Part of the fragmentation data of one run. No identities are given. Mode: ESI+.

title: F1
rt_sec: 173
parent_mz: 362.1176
mzs: [85.030, 103.054, 123.042, 130.041, 137.058, 140.048, 142.022, 155.066, 181.049, 182.054]
intensities: [44, 43, 51, 40, 140, 158, 50, 43, 999, 140]

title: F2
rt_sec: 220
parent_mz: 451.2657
mzs: [99.042, 335.183, 393.224, 433.258, 435.229, 435.276, 436.283, 449.212, 449.248, 451.264]
intensities: [96, 94, 91, 125, 99, 114, 117, 105, 327, 999]

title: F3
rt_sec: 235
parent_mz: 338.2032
mzs: [91.053, 95.087, 103.054, 129.067, 157.099, 261.049, 291.157, 301.122, 336.189, 338.204]
intensities: [210, 193, 199, 295, 431, 193, 255, 233, 199, 999]

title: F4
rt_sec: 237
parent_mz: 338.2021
mzs: [108.081, 113.020, 127.088, 133.100, 152.019, 249.154, 291.159, 319.197, 336.178, 338.201]
intensities: [358, 367, 358, 405, 367, 565, 547, 367, 443, 999]

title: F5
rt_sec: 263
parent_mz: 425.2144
mzs: [119.082, 123.079, 149.099, 153.091, 163.112, 189.056, 205.050, 275.124, 423.267, 425.217]
intensities: [160, 224, 184, 136, 134, 187, 999, 174, 168, 625]

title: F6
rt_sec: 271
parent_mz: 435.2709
mzs: [81.068, 125.098, 173.129, 227.118, 295.123, 335.179, 389.231, 433.213, 433.257, 435.270]
intensities: [67, 66, 60, 55, 55, 100, 74, 74, 143, 999]

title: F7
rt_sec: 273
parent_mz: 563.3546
mzs: [89.060, 107.084, 109.100, 157.073, 203.103, 211.130, 251.121, 353.111, 561.337, 563.353]
intensities: [174, 266, 180, 174, 191, 180, 191, 165, 353, 999]

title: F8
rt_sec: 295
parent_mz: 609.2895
mzs: [135.083, 149.101, 209.077, 219.140, 421.181, 423.197, 607.336, 607.348, 607.367, 609.287]
intensities: [92, 90, 143, 92, 103, 190, 112, 156, 136, 999]

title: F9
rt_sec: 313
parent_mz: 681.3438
mzs: [193.122, 227.130, 267.124, 353.137, 371.243, 437.209, 493.246, 679.331, 679.388, 681.347]
intensities: [180, 162, 282, 559, 173, 150, 308, 252, 162, 999]

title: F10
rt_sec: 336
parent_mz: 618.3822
mzs: [125.094, 171.100, 189.112, 227.127, 245.134, 397.223, 415.234, 477.991, 540.007, 558.023]
intensities: [215, 189, 250, 999, 209, 363, 265, 198, 443, 217]

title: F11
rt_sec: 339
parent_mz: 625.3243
mzs: [211.096, 227.128, 413.977, 437.214, 477.985, 540.010, 547.383, 622.029, 623.030, 623.341]
intensities: [112, 130, 79, 135, 101, 188, 293, 999, 315, 159]

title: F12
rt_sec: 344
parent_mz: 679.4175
mzs: [147.116, 184.075, 227.126, 243.146, 249.111, 277.179, 429.277, 491.309, 677.357, 679.417]
intensities: [130, 124, 153, 105, 114, 155, 116, 178, 349, 999]

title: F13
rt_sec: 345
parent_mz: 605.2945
mzs: [125.096, 189.111, 227.126, 331.186, 397.225, 415.235, 485.343, 486.343, 603.379, 605.292]
intensities: [46, 74, 130, 139, 60, 47, 54, 37, 40, 999]

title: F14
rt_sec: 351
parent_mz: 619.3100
mzs: [227.127, 393.972, 413.976, 415.225, 455.992, 475.991, 477.983, 540.005, 558.013, 619.311]
intensities: [81, 73, 62, 57, 53, 73, 56, 225, 93, 999]

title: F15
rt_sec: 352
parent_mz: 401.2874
mzs: [89.056, 136.927, 151.097, 188.170, 215.145, 243.050, 263.074, 273.163, 369.200, 401.285]
intensities: [128, 78, 196, 72, 74, 70, 70, 153, 70, 999]

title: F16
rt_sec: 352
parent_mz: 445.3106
mzs: [127.077, 156.157, 157.095, 177.084, 195.122, 212.109, 385.231, 394.198, 443.204, 445.313]
intensities: [73, 60, 57, 62, 70, 57, 56, 70, 257, 999]

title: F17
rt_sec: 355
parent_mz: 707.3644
mzs: [125.100, 161.095, 184.074, 227.129, 263.196, 587.411, 605.420, 607.429, 705.402, 707.362]
intensities: [114, 89, 111, 70, 75, 78, 123, 103, 140, 999]

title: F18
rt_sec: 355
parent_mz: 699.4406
mzs: [177.113, 227.127, 491.238, 511.335, 600.466, 605.423, 606.429, 697.398, 697.431, 699.443]
intensities: [56, 64, 56, 61, 60, 677, 191, 116, 87, 999]

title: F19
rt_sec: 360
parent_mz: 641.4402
mzs: [133.086, 187.106, 199.111, 227.201, 291.201, 317.207, 561.398, 562.400, 563.403, 639.395]
intensities: [110, 119, 101, 114, 108, 97, 999, 242, 104, 125]

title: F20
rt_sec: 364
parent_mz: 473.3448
mzs: [119.085, 125.031, 127.077, 172.108, 175.111, 222.204, 261.111, 309.190, 466.079, 473.344]
intensities: [97, 89, 89, 94, 99, 91, 130, 94, 110, 999]

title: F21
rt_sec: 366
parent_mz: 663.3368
mzs: [89.063, 133.088, 177.112, 227.131, 365.194, 367.292, 415.228, 543.386, 561.392, 663.335]
intensities: [44, 47, 31, 39, 33, 39, 40, 58, 35, 999]

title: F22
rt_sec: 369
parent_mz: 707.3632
mzs: [117.095, 131.084, 189.114, 587.408, 605.416, 606.424, 607.431, 705.393, 705.448, 707.362]
intensities: [34, 33, 36, 34, 36, 46, 44, 46, 32, 999]

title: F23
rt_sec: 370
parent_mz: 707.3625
mzs: [133.087, 201.164, 275.196, 415.237, 419.277, 605.417, 606.425, 607.423, 705.449, 707.363]
intensities: [56, 48, 46, 42, 46, 60, 44, 132, 78, 999]

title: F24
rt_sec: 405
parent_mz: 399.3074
mzs: [121.131, 296.295, 297.292, 309.235, 309.279, 310.282, 311.291, 327.076, 328.095, 399.307]
intensities: [9, 55, 16, 11, 253, 52, 12, 30, 11, 999]

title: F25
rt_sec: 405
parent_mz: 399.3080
mzs: [95.086, 107.087, 296.294, 309.279, 310.283, 311.286, 327.077, 328.082, 383.140, 399.308]
intensities: [15, 17, 48, 216, 55, 18, 57, 22, 14, 999]

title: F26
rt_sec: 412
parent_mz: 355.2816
mzs: [95.084, 97.062, 109.100, 135.081, 135.114, 148.108, 149.133, 151.077, 193.122, 355.281]
intensities: [90, 104, 135, 67, 88, 73, 63, 57, 122, 999]

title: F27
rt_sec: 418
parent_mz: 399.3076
mzs: [83.086, 109.087, 123.081, 296.293, 309.274, 311.293, 312.260, 312.296, 313.301, 399.308]
intensities: [25, 25, 35, 122, 52, 999, 37, 219, 36, 456]

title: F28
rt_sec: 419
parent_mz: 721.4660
mzs: [123.116, 133.083, 177.111, 227.127, 243.117, 283.263, 284.266, 311.294, 718.433, 719.439]
intensities: [59, 116, 85, 60, 56, 999, 176, 271, 59, 164]

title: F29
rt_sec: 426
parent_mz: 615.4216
mzs: [89.062, 133.087, 177.112, 187.112, 194.178, 311.295, 312.296, 396.377, 397.369, 615.424]
intensities: [65, 78, 120, 80, 67, 508, 250, 72, 90, 999]

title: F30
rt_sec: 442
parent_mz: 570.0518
mzs: [89.060, 102.066, 133.085, 177.112, 221.138, 283.174, 289.162, 333.188, 377.213, 421.239]
intensities: [501, 124, 999, 635, 232, 164, 198, 234, 287, 168]

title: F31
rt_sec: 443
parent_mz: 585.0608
mzs: [89.059, 117.090, 133.086, 177.112, 221.136, 283.173, 289.163, 333.190, 377.212, 421.239]
intensities: [390, 198, 999, 840, 212, 240, 207, 475, 423, 195]

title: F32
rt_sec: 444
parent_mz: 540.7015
mzs: [89.060, 117.090, 133.086, 177.112, 221.137, 283.175, 333.188, 377.214, 419.225, 421.241]
intensities: [351, 114, 999, 579, 144, 173, 320, 313, 140, 165]

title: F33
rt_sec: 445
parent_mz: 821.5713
mzs: [89.061, 117.091, 133.085, 175.096, 177.112, 221.139, 283.176, 311.295, 333.186, 377.215]
intensities: [461, 170, 999, 252, 700, 228, 220, 417, 129, 238]

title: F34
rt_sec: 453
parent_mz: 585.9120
mzs: [89.059, 102.068, 133.086, 177.111, 265.165, 283.175, 377.216, 569.528, 584.274, 584.381]
intensities: [69, 25, 97, 59, 17, 14, 16, 13, 12, 999]

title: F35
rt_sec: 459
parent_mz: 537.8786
mzs: [89.059, 117.093, 131.069, 133.086, 177.111, 289.161, 333.190, 377.216, 525.284, 535.356]
intensities: [360, 123, 226, 999, 265, 123, 287, 214, 182, 218]

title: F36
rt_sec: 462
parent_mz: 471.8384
mzs: [89.060, 95.084, 117.091, 133.085, 177.111, 178.116, 287.144, 333.189, 377.215, 437.240]
intensities: [498, 257, 244, 999, 526, 219, 270, 387, 428, 346]

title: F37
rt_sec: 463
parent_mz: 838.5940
mzs: [834.639, 838.594]
intensities: [11, 999]

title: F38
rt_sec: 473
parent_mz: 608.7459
mzs: [89.060, 117.090, 133.086, 144.077, 177.112, 221.138, 283.174, 333.188, 377.214, 421.241]
intensities: [457, 183, 999, 209, 972, 235, 258, 230, 315, 280]

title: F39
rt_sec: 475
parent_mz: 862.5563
mzs: [89.060, 133.086, 144.077, 166.089, 177.112, 188.103, 377.215, 860.077, 860.577, 862.555]
intensities: [13, 31, 17, 20, 20, 18, 14, 26, 25, 999]

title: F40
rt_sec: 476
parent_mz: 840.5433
mzs: [133.086, 144.077, 166.090, 177.112, 188.103, 221.139, 377.214, 838.064, 838.564, 840.543]
intensities: [26, 14, 15, 20, 11, 11, 11, 19, 18, 999]

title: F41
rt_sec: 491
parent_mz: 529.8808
mzs: [89.060, 133.086, 144.077, 177.112, 221.138, 333.188, 377.215, 421.241, 481.262, 525.288]
intensities: [554, 999, 117, 698, 196, 253, 325, 199, 182, 418]

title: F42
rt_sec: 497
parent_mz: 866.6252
mzs: [477.354, 866.625]
intensities: [31, 999]

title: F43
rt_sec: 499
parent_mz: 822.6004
mzs: [133.084, 822.599]
intensities: [12, 999]

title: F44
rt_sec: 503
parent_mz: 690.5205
mzs: [124.088, 189.111, 227.126, 361.236, 483.368, 687.447, 688.437, 690.520]
intensities: [11, 13, 19, 12, 10, 12, 10, 999]

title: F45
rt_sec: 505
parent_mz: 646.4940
mzs: [133.086, 193.084, 213.112, 313.268, 347.219, 355.204, 511.397, 643.460, 644.464, 646.493]
intensities: [43, 42, 58, 55, 58, 43, 41, 60, 58, 999]

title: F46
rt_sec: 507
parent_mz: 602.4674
mzs: [89.061, 159.113, 161.130, 177.113, 189.112, 195.100, 345.204, 411.362, 600.446, 602.467]
intensities: [141, 97, 106, 190, 111, 139, 241, 162, 124, 999]

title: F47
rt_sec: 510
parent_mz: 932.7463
mzs: [425.358, 533.380, 932.747]
intensities: [48, 25, 999]

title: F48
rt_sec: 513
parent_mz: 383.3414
mzs: [123.042, 135.114, 148.125, 159.108, 167.067, 171.122, 323.119, 333.205, 381.334, 383.340]
intensities: [57, 70, 70, 79, 68, 72, 79, 70, 999, 134]

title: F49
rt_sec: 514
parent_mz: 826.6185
mzs: [149.103, 151.065, 177.112, 191.104, 213.113, 227.200, 228.204, 291.201, 399.232, 441.289]
intensities: [124, 128, 104, 104, 106, 999, 249, 124, 130, 106]

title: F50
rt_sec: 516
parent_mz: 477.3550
mzs: [109.102, 113.057, 125.100, 193.083, 219.098, 337.153, 384.199, 462.380, 474.324, 477.354]
intensities: [121, 44, 60, 62, 73, 77, 62, 58, 67, 999]

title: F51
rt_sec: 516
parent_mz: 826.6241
mzs: [133.086, 198.080, 227.200, 228.201, 255.231, 291.195, 441.298, 823.526, 823.567, 824.555]
intensities: [112, 101, 999, 203, 119, 138, 158, 127, 113, 105]

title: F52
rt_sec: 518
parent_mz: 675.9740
mzs: [89.059, 133.086, 177.112, 221.139, 283.175, 377.216, 417.224, 419.227, 673.464, 674.468]
intensities: [969, 999, 892, 283, 502, 294, 628, 434, 988, 587]

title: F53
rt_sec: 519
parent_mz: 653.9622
mzs: [89.058, 133.085, 134.089, 177.112, 178.111, 239.147, 283.173, 333.188, 401.230, 411.362]
intensities: [396, 999, 260, 863, 260, 300, 428, 314, 307, 300]

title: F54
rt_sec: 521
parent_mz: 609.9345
mzs: [89.060, 133.085, 166.092, 177.112, 183.100, 283.177, 283.263, 375.197, 377.215, 607.452]
intensities: [519, 999, 203, 844, 229, 280, 282, 239, 224, 372]

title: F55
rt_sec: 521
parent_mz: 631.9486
mzs: [89.059, 133.088, 159.119, 211.092, 377.219, 393.353, 395.365, 629.445, 629.489, 630.438]
intensities: [430, 681, 403, 476, 642, 794, 476, 589, 999, 417]

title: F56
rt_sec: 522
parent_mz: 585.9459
mzs: [89.058, 102.066, 133.086, 177.112, 233.114, 283.172, 333.193, 377.215, 525.297, 569.313]
intensities: [625, 229, 999, 808, 475, 197, 344, 535, 251, 284]

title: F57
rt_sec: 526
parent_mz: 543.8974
mzs: [109.062, 123.044, 157.010, 167.033, 175.024, 179.138, 233.115, 261.147, 262.148, 291.157]
intensities: [69, 63, 97, 94, 80, 63, 150, 999, 192, 72]

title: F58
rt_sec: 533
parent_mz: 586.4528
mzs: [109.101, 301.140, 317.171, 329.208, 397.347, 398.352, 411.362, 412.366, 413.368, 414.381]
intensities: [51, 148, 123, 68, 405, 132, 999, 418, 203, 61]

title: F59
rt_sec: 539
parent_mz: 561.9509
mzs: [117.091, 261.147, 275.167, 279.157, 305.172, 447.294, 511.399, 559.402, 559.427, 560.403]
intensities: [527, 999, 417, 818, 433, 582, 433, 621, 700, 551]

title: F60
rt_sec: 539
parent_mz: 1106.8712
mzs: [311.328, 369.367, 439.270, 551.392, 552.390, 575.430, 577.438, 1102.915, 1103.912, 1106.872]
intensities: [24, 27, 32, 47, 38, 61, 24, 34, 36, 999]

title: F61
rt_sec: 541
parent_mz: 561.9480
mzs: [261.144, 262.145, 275.161, 451.249, 505.331, 525.438, 559.396, 559.433, 559.509, 560.430]
intensities: [999, 213, 341, 199, 172, 147, 352, 259, 268, 194]

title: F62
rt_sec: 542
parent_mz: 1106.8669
mzs: [117.091, 253.285, 254.290, 311.331, 369.369, 370.372, 371.378, 1102.907, 1103.920, 1106.867]
intensities: [14, 25, 15, 14, 19, 23, 14, 14, 18, 999]

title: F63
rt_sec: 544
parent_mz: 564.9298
mzs: [279.152, 282.278, 312.326, 371.243, 447.294, 505.337, 506.345, 562.401, 563.428, 564.930]
intensities: [36, 96, 43, 33, 41, 36, 34, 36, 393, 999]

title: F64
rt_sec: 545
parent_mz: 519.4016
mzs: [97.065, 119.084, 161.130, 217.118, 263.162, 264.165, 265.166, 517.355, 517.391, 519.400]
intensities: [21, 25, 17, 32, 999, 158, 33, 31, 22, 217]

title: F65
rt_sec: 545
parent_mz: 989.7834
mzs: [253.289, 311.330, 312.334, 369.373, 985.828, 986.830, 987.705, 987.735, 987.755, 989.784]
intensities: [14, 21, 24, 26, 18, 29, 15, 16, 17, 999]

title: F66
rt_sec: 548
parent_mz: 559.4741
mzs: [85.100, 117.089, 247.124, 311.327, 429.281, 431.296, 489.350, 505.335, 511.392, 557.414]
intensities: [577, 553, 455, 861, 959, 691, 463, 999, 463, 983]

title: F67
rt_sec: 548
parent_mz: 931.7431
mzs: [117.090, 133.079, 175.132, 227.201, 233.175, 313.201, 390.252, 545.351, 929.660, 931.744]
intensities: [62, 37, 65, 90, 53, 45, 43, 35, 91, 999]

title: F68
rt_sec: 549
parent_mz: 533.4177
mzs: [87.049, 121.064, 137.060, 144.077, 146.106, 282.281, 321.207, 530.433, 531.427, 533.419]
intensities: [30, 32, 31, 34, 33, 40, 34, 34, 83, 999]

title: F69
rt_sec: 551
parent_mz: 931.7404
mzs: [117.091, 175.132, 233.172, 291.213, 346.276, 389.250, 737.491, 928.648, 929.654, 931.741]
intensities: [81, 101, 59, 42, 48, 42, 41, 68, 125, 999]

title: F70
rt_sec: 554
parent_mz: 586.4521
mzs: [111.078, 145.100, 167.105, 191.108, 209.117, 275.124, 301.177, 347.217, 582.869, 583.391]
intensities: [338, 324, 820, 379, 999, 909, 469, 386, 344, 296]

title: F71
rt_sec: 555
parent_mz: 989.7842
mzs: [117.092, 253.288, 311.331, 312.333, 369.370, 370.376, 985.832, 986.833, 989.784]
intensities: [7, 7, 9, 7, 10, 12, 9, 9, 999]

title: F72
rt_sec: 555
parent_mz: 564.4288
mzs: [117.090, 371.238, 373.256, 429.284, 431.294, 447.296, 505.336, 525.408, 545.371, 564.428]
intensities: [13, 10, 15, 11, 14, 12, 11, 9, 8, 999]

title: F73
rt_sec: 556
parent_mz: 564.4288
mzs: [253.287, 311.324, 371.242, 373.257, 389.251, 429.279, 447.298, 505.333, 506.331, 564.428]
intensities: [10, 10, 18, 19, 14, 11, 9, 27, 11, 999]

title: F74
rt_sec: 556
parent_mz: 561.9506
mzs: [117.090, 215.124, 253.289, 369.375, 389.249, 429.281, 447.290, 505.334, 511.401, 559.508]
intensities: [450, 588, 500, 644, 477, 999, 699, 549, 577, 638]

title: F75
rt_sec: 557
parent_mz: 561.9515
mzs: [117.091, 233.115, 369.367, 371.242, 389.250, 429.286, 487.322, 505.334, 539.418, 559.435]
intensities: [308, 999, 290, 566, 255, 410, 306, 594, 260, 487]

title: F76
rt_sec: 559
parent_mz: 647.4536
mzs: [109.104, 117.090, 233.173, 263.163, 335.181, 363.215, 364.220, 391.208, 645.470, 647.451]
intensities: [85, 112, 100, 78, 134, 279, 125, 124, 501, 999]

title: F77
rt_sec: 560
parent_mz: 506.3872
mzs: [120.891, 163.073, 177.126, 374.157, 401.308, 461.356, 503.270, 503.351, 504.432, 506.386]
intensities: [256, 280, 312, 272, 264, 727, 671, 264, 431, 999]

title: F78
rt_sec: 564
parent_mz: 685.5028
mzs: [99.051, 151.112, 377.232, 401.231, 402.235, 403.237, 431.278, 431.353, 683.488, 685.504]
intensities: [58, 54, 86, 999, 152, 87, 56, 52, 97, 442]

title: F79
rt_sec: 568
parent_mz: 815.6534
mzs: [117.092, 175.129, 319.195, 391.245, 503.296, 531.321, 683.354, 747.526, 813.589, 815.651]
intensities: [118, 96, 105, 87, 135, 105, 87, 96, 419, 999]

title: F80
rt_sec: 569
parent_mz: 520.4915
mzs: [111.118, 161.090, 170.193, 207.135, 210.057, 225.116, 227.200, 235.090, 343.080, 459.280]
intensities: [949, 533, 649, 999, 533, 649, 966, 533, 533, 566]

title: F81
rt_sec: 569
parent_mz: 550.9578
mzs: [111.115, 177.099, 253.213, 263.161, 264.164, 372.250, 383.321, 548.385, 548.434, 549.412]
intensities: [323, 316, 413, 999, 924, 368, 383, 390, 435, 376]

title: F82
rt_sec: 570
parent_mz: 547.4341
mzs: [217.119, 263.162, 263.223, 264.165, 265.168, 281.172, 298.348, 327.254, 544.414, 547.434]
intensities: [22, 999, 20, 202, 18, 40, 17, 26, 25, 177]

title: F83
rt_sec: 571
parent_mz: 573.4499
mzs: [193.120, 227.201, 233.115, 234.116, 251.125, 261.145, 262.147, 263.162, 291.194, 573.450]
intensities: [48, 163, 999, 184, 87, 100, 43, 106, 157, 294]

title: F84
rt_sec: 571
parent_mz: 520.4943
mzs: [101.064, 107.083, 193.073, 227.202, 228.201, 254.108, 255.238, 256.241, 517.404, 518.283]
intensities: [140, 132, 145, 999, 221, 136, 162, 132, 217, 149]

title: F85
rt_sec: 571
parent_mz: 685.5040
mzs: [147.118, 153.096, 203.100, 291.159, 401.231, 402.235, 403.247, 569.422, 683.485, 685.502]
intensities: [65, 65, 71, 66, 999, 388, 185, 67, 169, 514]

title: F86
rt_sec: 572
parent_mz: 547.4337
mzs: [135.116, 217.121, 263.163, 263.313, 264.167, 265.171, 281.171, 298.348, 545.406, 547.435]
intensities: [16, 32, 999, 17, 120, 34, 12, 24, 16, 172]

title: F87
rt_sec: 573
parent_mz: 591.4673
mzs: [133.095, 167.049, 274.719, 287.163, 291.198, 333.207, 564.390, 588.554, 589.446, 591.459]
intensities: [56, 46, 46, 85, 66, 106, 46, 66, 152, 999]

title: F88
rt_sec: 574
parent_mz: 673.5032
mzs: [227.200, 277.174, 333.169, 359.215, 361.198, 361.236, 389.232, 390.233, 671.498, 673.503]
intensities: [246, 65, 118, 163, 78, 106, 263, 97, 104, 999]

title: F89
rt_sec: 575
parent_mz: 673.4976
mzs: [227.201, 228.202, 333.166, 347.216, 361.233, 363.211, 389.226, 670.505, 671.480, 673.498]
intensities: [666, 187, 464, 83, 152, 105, 270, 83, 223, 999]

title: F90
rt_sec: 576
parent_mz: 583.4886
mzs: [133.086, 161.095, 179.106, 255.229, 266.180, 282.291, 307.028, 351.187, 581.472, 583.489]
intensities: [19, 22, 28, 30, 19, 20, 22, 19, 227, 999]

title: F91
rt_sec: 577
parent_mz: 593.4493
mzs: [133.084, 137.055, 145.096, 149.098, 310.307, 403.339, 490.368, 563.370, 591.457, 593.450]
intensities: [70, 65, 73, 71, 94, 60, 63, 84, 999, 830]

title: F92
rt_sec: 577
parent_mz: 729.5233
mzs: [283.262, 415.208, 417.224, 418.227, 419.235, 445.264, 445.298, 727.511, 727.546, 729.528]
intensities: [475, 201, 999, 308, 250, 196, 211, 423, 219, 788]

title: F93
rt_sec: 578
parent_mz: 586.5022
mzs: [151.109, 165.124, 193.118, 331.209, 563.388, 583.488, 583.882, 584.376, 584.492, 586.498]
intensities: [16, 20, 33, 19, 17, 999, 16, 30, 939, 37]

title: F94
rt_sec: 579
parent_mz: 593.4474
mzs: [151.078, 179.137, 277.139, 310.311, 447.281, 563.371, 591.351, 591.403, 591.457, 593.447]
intensities: [158, 96, 83, 130, 75, 131, 80, 106, 799, 999]

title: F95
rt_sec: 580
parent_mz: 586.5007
mzs: [583.490, 583.594, 584.493, 586.498]
intensities: [999, 11, 885, 45]

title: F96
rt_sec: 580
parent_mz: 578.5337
mzs: [117.089, 127.148, 167.182, 193.141, 217.118, 227.199, 235.129, 253.288, 255.237, 311.329]
intensities: [935, 574, 553, 659, 521, 595, 839, 999, 638, 723]

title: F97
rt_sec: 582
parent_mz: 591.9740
mzs: [97.065, 291.193, 332.226, 369.371, 431.297, 447.290, 505.323, 505.379, 565.478, 589.415]
intensities: [405, 999, 697, 491, 560, 801, 387, 474, 431, 387]

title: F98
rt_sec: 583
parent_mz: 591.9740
mzs: [117.089, 197.111, 311.328, 357.151, 369.369, 429.280, 447.286, 505.334, 563.378, 589.480]
intensities: [784, 448, 523, 541, 579, 551, 691, 933, 999, 784]

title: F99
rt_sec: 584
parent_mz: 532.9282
mzs: [85.100, 123.079, 139.037, 147.012, 195.102, 227.200, 234.111, 329.153, 445.289, 531.324]
intensities: [375, 384, 321, 392, 375, 999, 321, 366, 348, 544]

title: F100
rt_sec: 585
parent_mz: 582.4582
mzs: [117.089, 149.098, 193.122, 209.073, 223.101, 227.203, 237.107, 253.211, 255.235, 282.245]
intensities: [546, 546, 687, 796, 624, 624, 999, 734, 765, 702]

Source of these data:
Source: Homo sapiens
MS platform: maXis
Clinical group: transplant recipients, chronic illness
Material: hand skin swab
Method: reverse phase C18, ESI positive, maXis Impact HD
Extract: methanol 100%
Time: clinic visit
Side: Right
Treatment: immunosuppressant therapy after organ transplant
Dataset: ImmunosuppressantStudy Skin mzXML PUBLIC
